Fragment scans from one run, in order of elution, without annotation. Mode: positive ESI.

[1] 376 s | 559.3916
272.203 100
288.197 97
273.206 19
289.201 18
244.171 12
274.209 11
294.186 10
270.192 8
162.079 6
272.103 5
287.029 5
272.056 5
90.983 5
252.109 5

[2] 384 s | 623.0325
540.009 100
623.034 79
558.020 50
477.994 48
455.986 29
335.243 18
415.970 18
457.978 18
95.011 17
313.324 17
395.975 17
475.996 17
196.188 16
393.977 16

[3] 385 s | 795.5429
795.540 100
337.242 19
326.321 14
233.050 13
282.801 13
117.093 12
477.138 12
153.044 12
485.157 12
237.168 11
332.026 11
438.040 11
378.170 10
529.092 10

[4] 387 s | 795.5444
795.541 100
278.011 15
171.153 15
215.017 14
186.165 13
705.085 13
117.096 13
234.177 13
123.126 13
375.226 12
475.143 11
493.171 11
183.118 11
734.334 11

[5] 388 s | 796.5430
796.548 100
550.265 26
794.913 22
678.289 22
117.962 19
390.170 19
313.314 18
794.366 18
253.978 18
470.040 18
308.292 18
381.117 18
452.173 18
495.922 18

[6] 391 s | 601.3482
323.161 100
324.162 21
322.271 10
320.196 6
302.121 5
268.161 3
323.275 3
282.283 3

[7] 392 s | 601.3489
323.161 100
322.274 31
324.169 19
320.201 17
321.165 14
321.202 13
298.221 11
325.171 8
282.284 7
324.275 7
236.135 7
173.036 6
245.092 6
404.293 6

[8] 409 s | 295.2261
159.069 100
172.079 71
210.094 54
212.107 32
196.079 31
184.076 29
160.076 25
211.098 23
197.080 20
173.084 20
198.089 19
185.084 18
159.092 16
214.135 16

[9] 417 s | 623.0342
327.339 100
623.033 63
540.007 38
328.339 30
310.312 17
477.992 17
351.964 15
558.024 14
455.999 12
457.980 11
329.956 11
311.312 11
415.977 11
541.004 9

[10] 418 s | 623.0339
540.005 100
327.337 90
623.033 61
310.314 57
558.019 51
328.343 33
289.949 26
477.991 24
415.981 22
393.967 21
324.236 19
475.994 16
478.991 16
312.316 15

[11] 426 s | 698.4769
300.233 100
301.237 18
421.230 18
372.094 13
353.229 12
689.695 12
622.010 12
260.171 12
247.131 11
465.084 11
490.219 11
696.551 11
514.312 11
184.075 11

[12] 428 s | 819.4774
184.075 100
185.077 27
421.235 20
375.369 15
675.625 15
525.311 14
173.070 12
692.559 11
321.231 11
341.221 11
84.081 10
521.080 10
791.314 10
634.586 10

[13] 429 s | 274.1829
274.183 100
175.065 81
188.075 50
159.073 49
146.061 28
172.077 23
147.070 22
272.205 19
131.083 18
235.174 17
189.073 17
176.073 16
216.130 13
133.056 12

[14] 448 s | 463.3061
463.306 100
199.096 17
131.008 15
113.024 15
276.122 15
129.058 14
177.132 12
328.184 12
286.097 12
273.148 11
165.066 10
358.152 10
243.120 10
410.130 10

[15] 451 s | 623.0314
540.007 100
623.029 83
413.977 34
319.227 21
477.988 19
415.981 16
457.993 16
331.227 15
292.922 15
309.951 15
307.953 14
558.015 13
620.446 13
455.987 13

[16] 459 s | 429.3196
429.321 100
199.162 9
203.137 9
162.945 8
343.229 8
357.065 8
229.074 8
303.197 7
304.174 7
325.331 7
393.192 7
393.302 7
395.327 7
325.234 7

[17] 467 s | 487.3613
487.361 100
111.088 11
234.068 10
81.070 10
246.111 10
286.097 10
141.073 10
165.097 9
325.126 9
195.142 8
343.229 8
88.072 8
133.087 8
117.070 8

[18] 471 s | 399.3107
399.311 100
184.075 26
187.148 16
148.067 16
234.160 16
397.233 15
213.955 15
121.103 15
215.088 14
217.160 14
264.271 14
129.075 14
299.185 14
85.065 14

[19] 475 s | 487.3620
487.363 100
197.130 12
137.098 11
217.107 10
209.124 10
299.271 10
343.220 10
137.130 9
238.152 9
295.186 9
327.087 9
179.071 9
446.497 9
132.103 9

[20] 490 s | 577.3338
379.170 100
380.174 25
407.203 17
381.178 17
575.423 16
104.990 15
233.112 13
379.233 12
465.240 12
447.295 11
491.456 10
227.091 10
273.180 9
195.145 9

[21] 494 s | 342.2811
342.280 100
303.079 15
156.141 14
159.074 14
93.066 13
131.828 13
145.104 13
160.947 13
174.958 13
252.147 13
179.188 13
214.124 13
172.082 13
271.189 13

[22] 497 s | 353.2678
159.070 100
186.090 82
172.077 63
99.068 30
328.173 27
95.094 27
229.143 27
184.071 26
111.119 24
239.089 23
135.078 23
115.967 23
146.063 22
148.183 21

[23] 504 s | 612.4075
612.403 100
447.301 45
610.468 42
157.104 41
233.175 33
215.152 33
389.256 29
186.124 29
119.094 28
206.139 26
561.369 25
506.334 25
353.275 22
346.725 21

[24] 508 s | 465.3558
465.355 100
311.292 32
368.355 29
186.944 21
123.115 18
424.364 16
235.091 15
106.922 15
160.070 15
184.179 14
227.087 14
420.972 14
180.091 14
349.214 13

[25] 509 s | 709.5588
353.268 100
379.282 78
354.269 43
380.283 39
357.239 11
351.250 10
318.213 9
378.293 9
276.988 9
292.286 9
582.419 8
326.123 7
324.875 7
648.411 7

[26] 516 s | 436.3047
324.179 100
436.305 95
325.190 23
234.141 17
198.083 16
295.199 15
326.202 14
194.152 14
200.068 13
212.048 13
214.036 13
296.185 13
154.000 13
135.124 12

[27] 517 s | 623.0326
623.036 100
540.003 74
477.988 58
331.953 43
455.990 41
264.268 41
558.016 34
475.992 30
413.977 28
620.396 27
265.278 27
451.231 26
310.243 25
132.100 24

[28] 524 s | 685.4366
685.443 100
607.428 33
177.116 22
683.425 15
184.075 15
399.194 14
439.227 14
341.125 14
505.374 14
118.090 14
335.182 14
566.479 14
169.084 13
519.380 13

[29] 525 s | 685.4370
685.436 100
184.077 19
607.427 18
230.098 14
605.426 13
320.146 13
677.932 13
177.110 13
419.222 13
233.227 13
588.201 13
265.106 13
288.194 12
553.366 12

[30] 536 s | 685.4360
685.437 100
607.434 15
260.165 10
301.213 8
629.415 8
219.100 7
318.173 7
552.329 7
184.073 6
306.184 6
379.227 5
417.116 5
81.068 5
291.699 5

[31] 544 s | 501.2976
501.299 100
237.115 50
105.071 21
499.357 21
243.138 17
238.115 16
280.163 15
125.026 15
293.177 14
149.062 14
60.929 14
136.066 13
236.095 13
295.182 13

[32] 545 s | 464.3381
250.148 100
191.110 72
190.124 63
149.099 58
188.106 49
232.139 34
150.100 34
265.186 32
278.142 30
306.208 30
464.336 28
163.077 25
307.212 22
227.080 20

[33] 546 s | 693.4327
693.431 100
690.432 19
691.441 17
630.422 16
288.167 14
690.516 13
395.277 12
334.170 12
360.320 12
411.390 12
343.213 11
113.095 11
691.510 11
250.184 10

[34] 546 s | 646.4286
646.430 100
264.266 58
644.591 28
404.173 24
644.416 23
261.178 18
252.268 17
535.303 17
282.282 17
362.159 17
135.045 16
534.299 16
281.142 15
533.320 15

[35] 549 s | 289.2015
175.065 100
188.071 33
289.200 28
146.060 20
148.073 16
147.069 15
176.069 14
186.054 10
187.064 8
189.072 7
216.104 7
130.067 5
118.077 4
163.060 4

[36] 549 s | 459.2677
291.079 100
403.202 53
347.145 53
348.145 32
404.200 29
292.084 15
405.205 13
397.299 12
457.351 12
406.230 11
214.082 11
84.078 11
109.098 11
195.178 11

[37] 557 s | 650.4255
650.422 100
590.401 89
264.271 73
568.422 58
591.408 43
282.284 26
569.425 26
478.276 22
344.172 20
370.374 19
457.302 17
479.273 17
509.411 17
592.411 16

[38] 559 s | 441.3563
441.354 100
439.412 19
160.038 14
167.033 13
189.032 13
285.180 12
285.230 12
423.318 12
385.219 12
82.946 12
119.087 12
123.086 11
139.961 11
328.193 11

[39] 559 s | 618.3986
264.270 100
294.138 97
618.399 76
540.010 67
421.258 64
211.097 54
365.190 47
239.090 42
477.314 40
279.163 39
415.974 37
395.966 35
455.991 32
223.093 32

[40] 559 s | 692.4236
692.423 100
184.074 94
109.125 63
221.120 62
188.150 59
349.183 59
690.428 54
418.196 50
551.394 50
690.463 50
81.076 48
261.175 48
321.180 48
593.540 47

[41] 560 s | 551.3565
264.271 100
551.358 92
185.082 72
411.384 64
439.226 36
549.341 32
265.276 29
252.270 27
250.151 23
278.282 23
282.282 23
218.152 20
139.077 19
440.239 15

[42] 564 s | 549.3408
264.270 100
549.339 70
183.066 42
185.082 37
225.078 26
308.153 24
491.335 23
282.277 20
201.077 18
439.235 17
377.200 16
437.219 16
184.068 15
227.092 14

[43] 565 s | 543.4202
543.422 100
183.067 72
370.260 48
258.135 42
110.060 33
156.068 27
185.083 27
482.386 22
483.386 21
240.195 18
139.039 18
91.052 17
139.077 15
259.140 14

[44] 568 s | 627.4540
266.141 100
308.152 30
267.142 20
290.141 19
244.129 19
262.148 17
463.305 16
306.135 14
293.169 14
309.155 13
211.060 12
456.297 12
569.416 12
364.212 11

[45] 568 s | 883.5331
883.532 100
638.294 19
528.305 18
472.244 18
527.304 17
415.178 15
584.364 14
416.177 10
582.249 10
305.976 9
563.237 8
639.305 8
620.329 7
173.120 7

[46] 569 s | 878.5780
527.302 100
637.299 70
415.176 69
471.238 65
731.420 46
563.228 45
638.304 42
416.182 42
581.238 39
528.307 37
472.246 36
693.355 35
689.639 34
564.235 25

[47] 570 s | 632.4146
632.413 100
572.394 38
211.100 22
308.150 18
460.266 15
630.395 14
266.139 12
293.173 12
570.381 11
182.084 11
290.138 10
573.391 10
294.170 10
458.252 9

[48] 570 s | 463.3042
463.302 100
141.056 76
113.060 42
351.173 38
353.200 36
157.054 31
230.119 20
423.322 19
182.121 19
239.048 18
142.053 18
183.064 18
358.302 18
193.118 18

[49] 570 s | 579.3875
577.370 100
579.390 94
465.243 52
467.260 29
264.270 18
500.972 17
265.269 15
167.100 15
384.287 15
96.080 15
270.163 15
267.276 14
267.094 14
97.113 14

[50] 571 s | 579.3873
579.386 100
577.375 82
449.257 30
467.264 28
465.243 27
577.485 21
264.272 19
537.308 19
576.495 19
466.250 17
269.072 16
344.836 15
353.123 14
538.320 14

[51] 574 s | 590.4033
590.404 100
177.091 44
479.282 17
478.275 15
78.049 13
193.123 12
335.218 12
366.165 11
453.340 11
265.177 11
281.173 11
435.174 10
200.099 9
96.085 9

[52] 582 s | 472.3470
153.055 100
472.342 37
125.062 36
171.068 30
135.048 27
360.219 24
155.071 20
248.090 15
361.214 10
197.082 10
108.056 10
195.068 9
154.061 9
154.126 8

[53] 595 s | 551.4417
225.124 100
355.261 61
243.136 45
467.387 43
337.252 32
551.440 28
439.315 26
197.130 23
309.257 21
511.295 18
226.128 16
179.120 16
264.268 16
327.193 14

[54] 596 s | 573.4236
573.421 100
359.236 19
247.108 14
461.297 13
460.271 10
266.146 10
462.292 9
179.036 8
169.049 8
167.069 8
177.091 8
220.137 7
402.257 7
512.368 7

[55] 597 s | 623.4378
264.270 100
540.003 50
235.138 41
294.170 35
278.141 33
282.279 31
338.166 27
265.275 26
477.994 24
623.438 24
558.024 21
252.273 21
413.974 20
288.204 18

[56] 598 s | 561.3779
561.379 100
559.382 28
237.113 27
449.263 20
558.465 16
147.117 15
559.443 15
121.099 14
503.418 14
285.989 14
166.143 13
198.198 13
169.056 12
123.117 12

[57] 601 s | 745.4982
745.497 100
685.478 24
686.483 17
663.491 12
184.076 10
664.497 7
551.368 5
491.351 5
742.507 5
606.548 4
665.505 4
633.372 4
605.547 4
379.226 4

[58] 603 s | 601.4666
601.467 100
322.160 18
87.051 16
264.275 16
201.189 15
580.431 13
421.253 12
422.253 12
263.163 12
364.184 12
131.040 12
309.299 12
436.303 12
361.201 12

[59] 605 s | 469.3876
469.388 100
394.264 4
432.280 4
159.074 4
187.161 4
406.443 4
133.091 3
272.169 3
192.108 3
464.883 3
453.378 3
217.195 3
288.209 3
99.046 3

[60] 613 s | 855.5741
855.568 100
415.226 33
420.201 22
489.300 20
852.538 20
379.196 19
851.542 19
689.475 17
516.327 17
686.462 16
434.254 16
378.190 16
175.129 15
379.071 15

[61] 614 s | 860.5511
860.552 100
858.536 51
856.571 33
800.520 28
378.193 18
471.246 18
434.260 17
380.210 17
288.192 17
415.189 16
118.090 15
527.301 15
490.312 15
439.206 14

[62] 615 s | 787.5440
184.075 100
787.544 21
185.076 11
606.554 8
311.107 8
706.527 6
663.442 6
125.006 6
728.528 6
87.044 5
605.545 5
217.104 5
727.525 4
226.766 4

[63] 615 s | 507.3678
507.366 100
395.243 28
505.354 24
393.228 16
282.283 14
281.111 13
226.219 12
194.155 10
299.314 10
67.892 10
341.133 10
271.979 9
89.058 9
329.323 9

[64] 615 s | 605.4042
605.402 100
493.277 33
322.166 31
225.079 29
496.270 28
603.438 28
495.271 26
551.327 25
602.444 21
233.136 19
207.068 16
226.081 16
494.290 15
207.128 14

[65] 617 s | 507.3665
507.367 100
395.240 42
393.229 23
254.255 22
280.268 19
396.247 19
382.321 17
282.279 16
505.339 16
299.308 15
191.175 14
283.189 14
143.106 14
159.114 13

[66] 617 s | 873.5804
873.575 100
184.080 35
814.559 32
791.561 25
813.557 22
359.036 15
389.134 14
815.563 14
256.185 14
433.237 14
202.180 13
258.155 13
467.196 13
203.131 13

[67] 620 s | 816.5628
184.074 100
816.564 79
185.082 20
389.252 18
575.509 15
332.154 15
813.580 13
325.141 13
117.092 12
447.289 12
200.122 12
218.210 12
756.562 12
181.087 11

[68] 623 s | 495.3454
495.343 100
318.793 34
212.097 29
253.044 24
383.181 20
493.348 19
493.538 19
91.056 17
123.117 15
285.831 15
455.315 15
124.123 14
175.013 14
189.053 14

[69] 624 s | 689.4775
689.471 100
686.462 78
687.466 60
628.452 36
308.151 28
626.445 27
306.134 24
262.143 22
214.118 22
515.313 20
228.088 19
386.222 19
577.365 18
278.141 18

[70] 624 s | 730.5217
184.074 100
730.522 36
727.507 18
260.167 17
668.498 17
728.504 17
297.113 14
633.575 13
114.093 13
155.009 12
160.848 12
159.073 12
184.109 12
261.082 12

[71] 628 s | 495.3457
495.349 100
109.067 38
383.219 37
181.048 36
384.225 17
455.312 16
181.079 16
224.119 16
227.815 15
374.818 15
281.232 14
137.060 13
81.073 13
79.051 13

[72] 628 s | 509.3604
509.364 100
93.070 17
139.036 15
333.321 15
287.194 15
377.285 14
312.302 12
254.247 12
242.271 12
248.170 12
507.440 12
136.043 11
397.364 11
507.368 11

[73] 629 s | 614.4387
614.436 100
502.316 27
611.398 14
238.066 12
588.841 12
316.128 12
595.284 11
239.055 11
241.078 11
559.333 11
268.127 10
222.091 10
113.061 10
175.087 10

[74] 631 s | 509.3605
509.362 100
397.235 13
155.090 9
469.347 9
256.265 7
398.238 6
83.085 6
228.232 6
488.341 6
259.120 6
107.967 5
467.384 5
493.984 5
297.293 5

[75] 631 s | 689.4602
689.457 100
577.332 21
309.135 16
517.299 12
686.458 12
235.132 12
687.448 12
687.573 12
549.494 11
345.214 10
578.331 10
308.173 9
364.669 9
382.220 8

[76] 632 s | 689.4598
689.460 100
549.485 20
310.133 17
687.497 13
686.458 12
175.138 12
577.333 12
254.253 11
263.128 11
117.092 10
309.135 10
134.095 10
577.501 10
124.092 9

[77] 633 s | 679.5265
391.261 100
677.408 42
596.466 17
392.266 16
676.428 16
521.393 15
679.527 15
483.340 15
621.404 14
345.184 14
205.139 13
279.129 12
465.328 12
353.213 12

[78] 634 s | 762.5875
184.076 100
762.586 61
87.044 19
185.078 14
164.008 13
760.574 12
485.252 12
648.387 12
541.325 12
607.487 11
477.304 11
523.370 10
538.332 10
379.226 10

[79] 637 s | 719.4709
264.268 100
719.470 91
252.267 65
184.072 49
716.517 44
265.273 42
576.491 38
577.521 35
536.508 33
717.497 32
330.131 29
520.510 29
247.250 25
506.490 25

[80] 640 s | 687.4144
687.412 100
685.436 23
549.494 20
177.107 19
576.373 16
346.272 15
264.276 13
362.235 12
459.271 12
574.406 12
237.224 11
420.320 11
87.045 11
566.151 11

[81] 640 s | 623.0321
540.006 100
623.034 48
477.988 44
264.271 42
620.464 39
621.429 30
282.276 23
558.009 23
265.270 21
475.985 21
415.974 21
620.421 19
393.975 18
340.350 18

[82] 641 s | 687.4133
687.413 100
354.229 26
617.501 26
685.437 25
549.499 24
624.499 23
95.092 22
271.097 22
175.134 20
577.337 19
121.103 18
278.127 17
288.185 16
242.104 16

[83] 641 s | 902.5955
902.594 100
900.573 22
406.182 20
407.179 19
365.209 15
150.068 14
429.082 14
591.376 13
898.612 13
899.610 13
423.231 12
733.553 11
738.539 11
739.557 11

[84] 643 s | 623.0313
264.272 100
540.009 82
623.034 82
559.024 62
621.390 53
265.273 45
541.011 41
455.993 39
477.987 38
475.991 36
558.008 33
431.330 29
282.286 27
413.971 26

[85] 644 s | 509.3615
509.362 100
397.237 38
398.237 11
283.284 7
102.092 6
254.241 6
285.109 5
286.117 5
357.201 5
453.810 5
144.090 5
228.232 5
352.265 5
471.337 5

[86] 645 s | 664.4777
664.483 100
662.494 86
552.356 77
550.370 32
551.376 25
278.141 23
553.357 20
441.237 20
264.271 19
216.141 17
260.120 16
380.210 16
549.402 15
372.251 13

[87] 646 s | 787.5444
184.075 100
787.545 79
705.557 17
615.500 15
727.525 14
104.111 10
606.581 10
158.105 9
276.171 9
520.449 9
177.163 9
605.539 9
676.410 8
727.602 8

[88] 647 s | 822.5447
822.540 100
820.550 75
283.117 66
819.586 53
819.520 50
818.571 31
265.108 29
288.202 25
281.110 22
291.223 22
757.565 21
282.280 20
761.511 20
300.286 19

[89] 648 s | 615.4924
177.089 100
193.120 26
469.353 21
337.235 18
309.202 16
559.509 15
338.239 13
178.092 12
195.066 11
177.065 11
177.117 11
95.092 10
87.046 10
124.045 10

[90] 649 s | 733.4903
733.489 100
730.529 63
157.122 52
184.076 41
235.158 31
242.284 29
731.521 28
615.493 26
616.512 25
370.232 21
349.261 21
591.538 21
341.140 20
563.372 20

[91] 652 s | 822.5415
822.536 100
820.539 87
283.124 76
819.528 70
818.558 64
819.604 60
820.606 60
477.316 47
761.521 47
323.117 33
281.103 30
389.194 25
337.136 24
348.160 24

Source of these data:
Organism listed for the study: Homo sapiens
Instrument: maXis
Preparation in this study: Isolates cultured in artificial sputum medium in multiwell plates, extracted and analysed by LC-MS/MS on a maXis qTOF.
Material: culture
Medium: artificial sputum medium
Study: CF Strains ASM Media
Tags: Cystic Fibrosis, isolates, pathogen
